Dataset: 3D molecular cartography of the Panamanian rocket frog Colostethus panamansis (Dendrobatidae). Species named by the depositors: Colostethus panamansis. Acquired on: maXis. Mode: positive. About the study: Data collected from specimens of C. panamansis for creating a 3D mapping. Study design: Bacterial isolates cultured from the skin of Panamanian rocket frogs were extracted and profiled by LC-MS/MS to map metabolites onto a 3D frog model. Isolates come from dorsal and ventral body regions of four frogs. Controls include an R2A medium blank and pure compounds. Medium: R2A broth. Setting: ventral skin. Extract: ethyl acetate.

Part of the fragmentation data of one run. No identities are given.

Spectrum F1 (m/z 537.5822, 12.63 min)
strong (>30%): 282.3241
medium (5-30%): 283.3248 281.3412 299.3543 461.3564
weak (<5%): 300.3560 208.1033 311.1487 99.0622 113.0735 283.0660 167.0526 254.2884 295.1999

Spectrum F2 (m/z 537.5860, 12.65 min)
strong (>30%): 282.3241
medium (5-30%): 283.3276 281.3392 299.3552
weak (<5%): 300.3622 283.0785 253.3043 282.2211 499.4499 308.6955 481.2973 282.0987 461.3416 119.1123

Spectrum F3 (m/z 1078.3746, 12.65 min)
strong (>30%): 355.1277 357.1256 356.1282 371.1606 299.1101 372.1600 373.1588 359.0848 429.1586 430.1586
medium (5-30%): 447.1890 431.1568 358.1248 301.1090

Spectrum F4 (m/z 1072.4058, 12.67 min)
strong (>30%): 355.1268 371.1608 429.1577 356.1282 359.0865 299.1101
medium (5-30%): 445.1911 357.1260 372.1609 430.1579 373.1508 223.0993 300.1108 360.0894

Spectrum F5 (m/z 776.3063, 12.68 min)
strong (>30%): 355.1264 299.1107 359.0891 356.1288 223.0982 371.1642 285.0562
medium (5-30%): 429.1557 357.1214 297.1319 225.0809 281.0959 300.1106 372.1633

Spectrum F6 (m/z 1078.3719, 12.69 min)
strong (>30%): 355.1270 357.1266 356.1271 371.1614 373.1584 299.1096 359.0876 429.1601 372.1591 431.1580
medium (5-30%): 361.0857 430.1581 360.0841 358.1242

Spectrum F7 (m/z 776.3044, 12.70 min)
strong (>30%): 355.1284 299.1137 359.0823 223.1010 356.1276 360.0904 357.1276 371.1600
medium (5-30%): 285.0533 224.0988 300.1126 167.0810 361.0898 429.1590

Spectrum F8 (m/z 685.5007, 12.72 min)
strong (>30%): 355.1268 609.5128 273.0677 683.3626 682.4126 133.1116 375.1857 312.2453 403.3202 211.1289 271.1309 553.4268 149.0648 241.0158

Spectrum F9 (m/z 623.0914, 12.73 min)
strong (>30%): 540.0946 478.0667 558.1140
medium (5-30%): 394.0336 414.0453 352.0203 476.0670 456.0578 541.1005 416.0406 415.0246 126.0109 458.0528 392.0411

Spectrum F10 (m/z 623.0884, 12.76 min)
strong (>30%): 540.0901 478.0690 558.1082 476.0716
medium (5-30%): 414.0456 394.0358 416.0385 456.0664 332.0052 289.9920 352.0111 541.0949 205.0105 269.9793

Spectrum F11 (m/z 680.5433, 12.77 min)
strong (>30%): 551.4156 495.3479 607.4875 552.4201 663.5640 608.4883 496.3491
medium (5-30%): 664.5580 439.2697 553.4304 677.5516 440.2749 591.3640 123.0603

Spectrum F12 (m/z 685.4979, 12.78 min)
strong (>30%): 133.1074 497.3441 665.5496 496.3472 609.4988 253.1455 495.3545 430.1606 520.2799 666.5705 664.5934 282.3266 179.1850 683.4283

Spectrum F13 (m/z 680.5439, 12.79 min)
strong (>30%): 495.3481 551.4123 607.4883 663.5599 496.3506 552.4180 608.4908
medium (5-30%): 439.2758 664.5596 665.5625 609.4880 553.4163 497.3517 678.5768

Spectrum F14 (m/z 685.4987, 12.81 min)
strong (>30%): 495.3419 610.5137 498.3587 225.0754 249.1534 496.3445 665.5865 609.4969 497.3644 198.1364 538.5954 361.0743 277.1007 612.3588

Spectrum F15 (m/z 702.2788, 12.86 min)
strong (>30%): 355.1279 299.1101 359.0891 356.1257
medium (5-30%): 429.1569 223.1006 357.1260 285.0547 371.1615 225.0812 300.1097 167.0826 360.0862 361.0882

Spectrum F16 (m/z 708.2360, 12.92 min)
strong (>30%): 357.1241 355.1272 358.1291 301.1063 361.0865 299.1078 300.1044
medium (5-30%): 356.1307 225.0936 223.0981 362.0820 285.0530 432.1510 224.0959

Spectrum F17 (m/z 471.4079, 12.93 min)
strong (>30%): 469.2850 143.1070 193.1124 159.1351 469.4423 415.0705 110.1236 123.0640 178.0379 209.1162 191.1085
medium (5-30%): 267.0602 200.0234 287.2298

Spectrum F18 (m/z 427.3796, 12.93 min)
strong (>30%): 381.3521 347.2403 382.3283 222.1478 234.1780 424.3728 309.1949 379.2976 212.1493 154.1925 207.2096 167.1373 299.1346 196.1119

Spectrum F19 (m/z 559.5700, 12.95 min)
strong (>30%): 235.1806 135.1412 249.1512 165.0847 138.1292 235.1083 195.0364 216.1862 396.2816 557.6442 193.1476 329.2104 123.0968 255.1672

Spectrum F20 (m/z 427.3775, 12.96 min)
strong (>30%): 298.2080 197.1160 351.2258 211.1248 95.0173 207.1276 101.0758 151.0530 123.1354 338.2294 326.1763 133.0078 185.1869 251.1470

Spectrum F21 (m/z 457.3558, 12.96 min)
strong (>30%): 399.3780 123.0688 171.0396 135.1043 455.4102 275.1599 261.1074 295.2514 211.1052 342.1474 340.3178 400.2116 400.3661 251.0287

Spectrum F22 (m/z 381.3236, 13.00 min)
strong (>30%): 291.2154 336.2838 234.1515
medium (5-30%): 112.0960 225.1996 168.1307 263.1706 178.1484 293.2309 226.1959 236.1578 280.2215 251.1580 178.1146

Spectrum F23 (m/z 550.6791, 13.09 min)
strong (>30%): 456.2975 173.1044 303.0533 489.2408 225.0895 196.1952 506.3386 283.0511 293.1681 321.1994 183.0838 145.1208 295.2147 505.3323

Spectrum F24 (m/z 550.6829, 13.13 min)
strong (>30%): 229.0841 276.1968 510.3244 259.1853 533.4081 169.0505 179.0937 113.0579 234.0206 391.2023 233.0875 476.0356 373.2606 277.0686

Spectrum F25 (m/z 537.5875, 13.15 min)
strong (>30%): 282.3234
medium (5-30%): 283.3240 299.3495 281.3454
weak (<5%): 111.0198 448.3020 281.2056 176.0922 316.2292 209.1302 335.2608 149.1161 300.3522 271.7177

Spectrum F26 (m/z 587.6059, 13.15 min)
strong (>30%): 585.5694 151.8574 265.1729 109.0829 181.1247 179.2046 585.5116 287.1009 342.1382 552.4709 225.1315 332.1396 296.9432 323.2281

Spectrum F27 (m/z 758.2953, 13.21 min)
strong (>30%): 299.1086 239.1321 355.1274 167.0818 281.0975 429.1515 359.0820 300.1097 415.1015 503.1855
medium (5-30%): 225.0781 430.1572 360.0848 345.0255

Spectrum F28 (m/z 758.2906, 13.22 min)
strong (>30%): 299.1085 239.1317 355.1267 167.0819 359.0872 300.1074
medium (5-30%): 415.1028 360.0877 149.0685 429.1628 503.1844 281.0945 225.0803 301.1058

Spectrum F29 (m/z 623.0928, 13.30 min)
strong (>30%): 540.0972 478.0661
medium (5-30%): 414.0440 476.0736 456.0685 558.1085 394.0316 287.9904 541.0950 289.9852 416.0368 332.0103 309.9990 458.0558

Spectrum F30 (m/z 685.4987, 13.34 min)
strong (>30%): 217.1392 355.1225 683.4039 389.3078 151.0684 553.4299 490.4666 303.1113 246.1156 412.1677 425.3523 167.0787 461.0114 227.1818

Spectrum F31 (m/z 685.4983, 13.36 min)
strong (>30%): 99.0981 226.9997 153.0643 436.2962 497.3424 303.2382 202.0765 683.3842 173.1189 323.1871 205.1636 117.1079 424.3906 131.0311

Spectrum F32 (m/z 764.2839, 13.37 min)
strong (>30%): 299.1101 301.1070 167.0820 361.0841 300.1109 239.1318 360.0842 359.0860 357.1248 225.0784 417.1033 302.1082 240.1340 362.0845

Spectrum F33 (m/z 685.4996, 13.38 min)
strong (>30%): 359.0882 553.4352 559.5961 496.3432 621.3964 239.0493 608.4955 682.3458 402.2563 381.1803 258.1835 439.3923 619.9303 665.5658

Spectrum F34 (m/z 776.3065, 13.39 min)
strong (>30%): 355.1254 299.1071 359.0871 223.0990 356.1283 371.1584
medium (5-30%): 429.1591 285.0571 225.0806 300.1101 360.0876 373.1405 301.1087 224.1045

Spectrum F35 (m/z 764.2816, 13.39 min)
strong (>30%): 301.1093 299.1093 300.1127 505.1906 431.1589 361.0827 239.1330 761.3412 506.1863 167.0812 359.0848 762.3457 432.1533 507.1896

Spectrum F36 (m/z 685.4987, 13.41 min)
strong (>30%): 495.3428 553.4219 497.3625 609.5007 237.1445 117.1101 608.5193 497.1009 169.0763 496.3394 223.0978 667.4064 299.1105 166.1199

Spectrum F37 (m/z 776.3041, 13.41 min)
strong (>30%): 355.1264 299.1089 359.0850 223.0987 356.1255
medium (5-30%): 371.1613 285.0545 167.0811 429.1569 357.1247 300.1087 225.0781 297.1281 360.0860

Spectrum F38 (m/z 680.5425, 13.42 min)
strong (>30%): 551.4166 495.3432 607.4875 663.5590 496.3495 608.4911
medium (5-30%): 552.4178 664.5636 439.2711 553.4246 383.2010 609.5035 440.2648 497.3360

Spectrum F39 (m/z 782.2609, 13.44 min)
strong (>30%): 357.1241 355.1243 779.2724 301.1080 356.1221 780.2822 223.0975 299.1065 358.1210 359.0911 300.1132 359.1314 361.0900 285.0565

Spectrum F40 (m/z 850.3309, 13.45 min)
strong (>30%): 355.1281 299.1103 359.0878
medium (5-30%): 356.1261 371.1598 223.0968 373.1390 285.0563 372.1591 429.1624 167.0831 225.0758 297.1297 301.1076

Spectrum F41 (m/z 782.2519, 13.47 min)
strong (>30%): 357.1259 780.2703 355.1264 358.1270 223.0986 361.0828 224.1016 356.1234 301.1046 779.2678 359.0858 373.1465 299.1156 431.1581

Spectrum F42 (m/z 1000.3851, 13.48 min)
strong (>30%): 355.1287 356.1264 299.1063 371.1593 429.1594 359.0854 223.0985 357.1242
medium (5-30%): 372.1611 300.1118 285.0550 281.0967 167.0819 415.0985

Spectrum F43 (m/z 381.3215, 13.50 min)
strong (>30%): 234.1478 336.2845 291.2153 178.1169 292.2187 236.1658 279.1644 263.2111 235.1861
medium (5-30%): 181.1361 295.2473 217.0742 126.1116 137.1142

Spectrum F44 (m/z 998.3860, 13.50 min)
strong (>30%): 355.1279 371.1558 429.1567 299.1070 359.0854 356.1253
medium (5-30%): 445.1942 372.1570 357.1214 300.1071 430.1586 285.0526 503.1842 223.0973

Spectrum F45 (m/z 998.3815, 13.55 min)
strong (>30%): 355.1270 371.1585 359.0880 429.1557 356.1318 299.1080
medium (5-30%): 285.0614 445.1836 357.1203 360.0788 430.1557 225.0810 373.1536 167.0803

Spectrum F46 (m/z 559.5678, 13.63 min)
strong (>30%): 173.1055 107.0648 255.0990 149.1215 170.1202 514.3949 517.3629 312.2022 235.1792 246.1095 513.4638 361.2050 235.0450 323.1844

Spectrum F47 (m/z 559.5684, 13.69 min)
strong (>30%): 557.5250 133.0155 173.1171 105.0128 355.1163 175.1375 249.0703 301.1066 429.2910 301.1809 478.1181 501.2645 145.1206 179.0546

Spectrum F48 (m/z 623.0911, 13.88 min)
strong (>30%): 540.0938 394.0324
medium (5-30%): 456.0699 478.0610 558.1025 476.0655 416.0355 541.0860 477.0630 331.9921 273.1043 493.0692 620.4662 210.1187

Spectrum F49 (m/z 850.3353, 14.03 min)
strong (>30%): 355.1260 359.0856 371.1615
medium (5-30%): 299.1072 356.1248 285.0555 357.1173 251.0720 223.0966 373.1558 372.1687 429.1511 341.0632 430.1483

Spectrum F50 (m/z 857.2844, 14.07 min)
strong (>30%): 855.3413
medium (5-30%): 226.9884 216.9561 463.1211 355.1356 251.0725 301.1016 357.1194 370.0443 223.0984 271.0157 545.5036 670.0598 303.1098

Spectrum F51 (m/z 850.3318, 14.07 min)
strong (>30%): 355.1243 359.0874 371.1569 299.1105 373.1392
medium (5-30%): 356.1262 429.1578 226.9891 360.0824 285.0532 357.1219 223.0996 445.1899 358.1295

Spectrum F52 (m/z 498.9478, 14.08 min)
strong (>30%): 226.9877 158.9883
medium (5-30%): 248.0277 237.1513 433.3195 434.3394 451.3361 175.0587 296.0950 338.2452 180.8534 227.0628 227.9922 253.1485

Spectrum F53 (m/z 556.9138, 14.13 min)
strong (>30%): 226.9848 216.9568 158.9897
medium (5-30%): 162.0717 493.1963 217.1383 159.0571 159.9865 399.2596 157.0296 249.2211 121.1401 218.9473 352.9533

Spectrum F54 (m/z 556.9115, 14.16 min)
strong (>30%): 226.9884 158.9885 216.9565
medium (5-30%): 218.9554 352.9467 148.9567 217.1417 154.9966 295.1977 151.1045 419.1695 554.3718 160.0049 217.9760

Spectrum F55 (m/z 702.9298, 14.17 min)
strong (>30%): 226.9871
medium (5-30%): 158.9891 362.9830
weak (<5%): 430.9830 227.9938 294.9869 363.9970 498.9834 700.0731 364.9786

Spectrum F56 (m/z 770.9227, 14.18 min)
strong (>30%): 226.9872
medium (5-30%): 362.9834 158.9866 430.9799 294.9853
weak (<5%): 227.9933 498.9856 363.9848 377.3003 228.9917 298.0757 235.0594 431.9933 110.0890

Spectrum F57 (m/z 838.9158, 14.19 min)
strong (>30%): 226.9872 362.9826 430.9804
medium (5-30%): 294.9853 158.9887
weak (<5%): 498.9850 227.9878 566.9760 363.9881 431.9856 634.9760 702.9744 499.9911 228.9928

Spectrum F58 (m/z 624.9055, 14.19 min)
strong (>30%): 622.1265
medium (5-30%): 226.9867 623.1293 540.0925 216.9530 158.9868 478.0624
weak (<5%): 227.9914 414.0498 218.9516 476.0658 394.0247 332.0113 541.0801

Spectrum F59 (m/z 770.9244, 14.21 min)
strong (>30%): 226.9866
medium (5-30%): 362.9833 430.9820 158.9891 294.9854
weak (<5%): 227.9920 498.9798 566.9706 431.9866 363.9937 634.9734 364.9917

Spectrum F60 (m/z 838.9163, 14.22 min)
strong (>30%): 226.9865 362.9829 430.9813
medium (5-30%): 294.9848 498.9811
weak (<5%): 158.9880 566.9868 227.9900 363.9875 431.9868 702.9734 634.9782 228.9915

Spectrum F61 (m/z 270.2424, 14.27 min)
strong (>30%): 225.1943 168.1264
medium (5-30%): 226.1786 148.1106 98.0739 207.1828 230.1744 167.1466 140.1257 179.1465 172.1214 189.1421 208.1840 212.1437

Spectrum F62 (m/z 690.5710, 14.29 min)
strong (>30%): 549.5721
medium (5-30%): 550.5757 551.5776 239.2710 219.2451 237.2594 109.1175
weak (<5%): 313.3244 123.1394 280.3036 120.9837 311.3103 282.3181 216.9587

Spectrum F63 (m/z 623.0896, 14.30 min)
strong (>30%): 540.0904 558.1067
medium (5-30%): 394.0324 478.0654 476.0699 456.0562 416.0354 332.0057 414.0374 541.0989 352.0183 245.9760
weak (<5%): 289.9832 267.9876

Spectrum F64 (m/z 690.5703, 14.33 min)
strong (>30%): 549.5731 550.5797
medium (5-30%): 551.5811 237.2629 121.1185 239.2693
weak (<5%): 311.3060 109.1188 137.1584 143.0934 313.3146 688.3495 280.3032 281.3175

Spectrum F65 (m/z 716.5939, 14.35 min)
strong (>30%): 575.5941 576.5974 577.6141
medium (5-30%): 549.5828 713.5358 107.1016 572.5596 311.1923 149.1526 364.2450 670.5606 270.1487 360.1364 644.9724

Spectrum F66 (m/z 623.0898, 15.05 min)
strong (>30%): 540.0902 478.0648
medium (5-30%): 558.1030 394.0325 476.0681 456.0583 414.0406 416.0360 541.0939 332.0049 352.0152 289.9868 392.0349 287.9912

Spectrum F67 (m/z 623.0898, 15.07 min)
strong (>30%): 540.0894 478.0617 558.1042
medium (5-30%): 456.0574 394.0315 476.0661 414.0414 416.0361 332.0053 541.0920 352.0122 289.9878 354.0096 269.9795

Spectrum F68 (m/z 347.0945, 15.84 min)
strong (>30%): 136.0823 152.0803
medium (5-30%): 305.2139 280.0951 118.1080 97.0489 153.0847 130.0696 327.9782 177.1512 257.2688 338.9835 119.0590 243.0981

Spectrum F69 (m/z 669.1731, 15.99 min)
strong (>30%): 622.1253
medium (5-30%): 112.0681 623.1330 314.1598 324.1093 618.8496 152.0783 461.7275 116.0885 454.9087 558.0911 306.1008 551.8248 650.1373

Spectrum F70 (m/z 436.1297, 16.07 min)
strong (>30%): 178.0982 224.1106
medium (5-30%): 152.0814 189.1111 200.1035 134.0490 238.0545 135.0517 194.0957 112.0837 177.8064 190.1294 179.1031 332.1725

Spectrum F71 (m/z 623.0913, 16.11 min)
strong (>30%): 540.0876 478.0628 558.1025
medium (5-30%): 476.0664 394.0305 456.0574 414.0402 416.0346 332.0037 541.0914 289.9866 352.0126 458.0526 374.0214

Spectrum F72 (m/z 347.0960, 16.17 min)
strong (>30%): 152.0795 136.0800
medium (5-30%): 119.0564 177.0210 153.0697 314.9584 175.0761 120.0635 164.0656 246.7246 336.0929 290.0718 331.1004 284.0860

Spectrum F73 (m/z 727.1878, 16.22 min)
strong (>30%): 152.0778
medium (5-30%): 364.1251 112.0674 153.0729 229.1898 563.3642 104.0885 528.7967 139.1053 216.1209 654.6266 116.0849 622.1227 314.2125

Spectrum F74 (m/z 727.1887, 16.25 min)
strong (>30%): 152.0781 364.1191
medium (5-30%): 153.0794 365.1234 622.1226 286.1737 514.1247 409.1627 136.0457 411.9106 684.4014 545.2742 104.0870 568.8354

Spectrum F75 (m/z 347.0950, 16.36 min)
strong (>30%): 136.0818 152.0787
medium (5-30%): 135.0505 97.0414 153.0597 245.0624 177.0182 230.0948 301.0566 149.9577 312.0854
weak (<5%): 172.0021 205.0434 198.0636

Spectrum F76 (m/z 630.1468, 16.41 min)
strong (>30%): 112.0685
medium (5-30%): 152.0782 307.0799 97.0436 323.1253 226.1629 496.6059 431.0516 287.2845 606.0535 280.0883 445.2136 532.1870 174.0687

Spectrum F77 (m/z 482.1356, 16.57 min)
strong (>30%): 270.1231 252.1132 234.0972 152.0785
medium (5-30%): 206.0956 176.0863 204.0794 222.0948 271.1277 224.1239 112.0691 194.0966 190.1037 136.0834

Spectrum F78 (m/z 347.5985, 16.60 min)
strong (>30%): 136.0824 152.0807
medium (5-30%): 153.0782 97.0465 177.0259 149.0544 227.0812 165.0165 331.9996 330.3258 184.0484 151.1030
weak (<5%): 137.0629 135.0540

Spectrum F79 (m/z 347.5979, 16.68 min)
strong (>30%): 152.0801 136.0815
medium (5-30%): 153.0642 152.1046 177.0191 290.0194 154.0863 200.9760 235.0349 330.1133 97.0431 271.0279 110.0556 191.0722

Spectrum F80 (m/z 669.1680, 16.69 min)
strong (>30%): 622.1250
medium (5-30%): 623.1224 152.0815 347.0949 347.0697 136.0804 113.0596 624.1289 442.2625 478.0685 465.1242 164.9538 177.0143 540.1207

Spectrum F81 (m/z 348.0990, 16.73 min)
strong (>30%): 152.0785 136.0813
medium (5-30%): 153.0663 112.0659 135.0443 251.0994 95.8875 295.0516 249.0574 226.9221 204.1149 163.0614 137.0806 155.0247

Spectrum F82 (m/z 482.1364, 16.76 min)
strong (>30%): 270.1216 252.1133 222.0940 224.1122 234.0934 152.0798
medium (5-30%): 176.0835 204.0787 206.0989 194.0968 271.1254 189.0708 188.0784 136.0874

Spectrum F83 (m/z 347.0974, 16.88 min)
strong (>30%): 152.0786 136.0813
medium (5-30%): 135.0511 153.0594 153.0818 247.9337 267.0963 128.0616 137.0892 120.9939 150.1010 206.0735 152.1416 232.1060

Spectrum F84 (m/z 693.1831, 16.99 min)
strong (>30%): 622.1214 136.0802
medium (5-30%): 623.1273 542.1533 254.1264 137.0901 540.1039 396.6669 118.1005 261.1270 655.9656 347.0664 311.0208 265.1604

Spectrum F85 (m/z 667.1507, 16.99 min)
strong (>30%): 622.1163
medium (5-30%): 112.0629 623.1212 420.1316 443.1687 152.0762
weak (<5%): 238.1879 136.0784 535.8679 461.9537 407.4818 420.2375 196.1356 624.2938

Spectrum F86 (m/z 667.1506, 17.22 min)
strong (>30%): 622.1219
medium (5-30%): 623.1328 624.1255 540.0796 404.8764 309.0776 306.0796 624.1879
weak (<5%): 266.0271 569.1495 436.2077 483.2129 436.8506 436.9502

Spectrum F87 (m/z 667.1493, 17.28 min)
strong (>30%): 622.1185
medium (5-30%): 623.1267 112.0664 540.0831 558.0942 295.0632 478.0667 284.1429 322.8742
weak (<5%): 212.0907 582.1739 348.9161 651.2360 208.0996

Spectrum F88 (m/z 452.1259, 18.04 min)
strong (>30%): 240.1091 194.0957
medium (5-30%): 176.0856 222.0962 204.0807 152.0796 192.0793 97.0441 274.0998 295.3673 195.1073 150.0761 135.0601
weak (<5%): 164.0842

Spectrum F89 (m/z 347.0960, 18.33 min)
strong (>30%): 152.0782 136.0822
medium (5-30%): 137.0682 97.0411 135.0485 150.1000 95.0378 260.1038
weak (<5%): 301.1568 180.1136 201.0443 176.1409 330.1030 164.0734

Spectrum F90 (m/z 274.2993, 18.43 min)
strong (>30%): 256.3022 230.2867
medium (5-30%): 106.1036 257.3091 102.1070 229.2845 152.1142 153.0797 122.0728 210.0522 104.0891 216.9545 131.0962 163.0634

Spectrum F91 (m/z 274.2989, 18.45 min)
strong (>30%): 256.3004 257.3034
medium (5-30%): 230.2827 99.0361 168.1474 131.0658 231.2912 102.1057 123.0666 95.0941 156.1056 154.1143 248.1494 150.1272
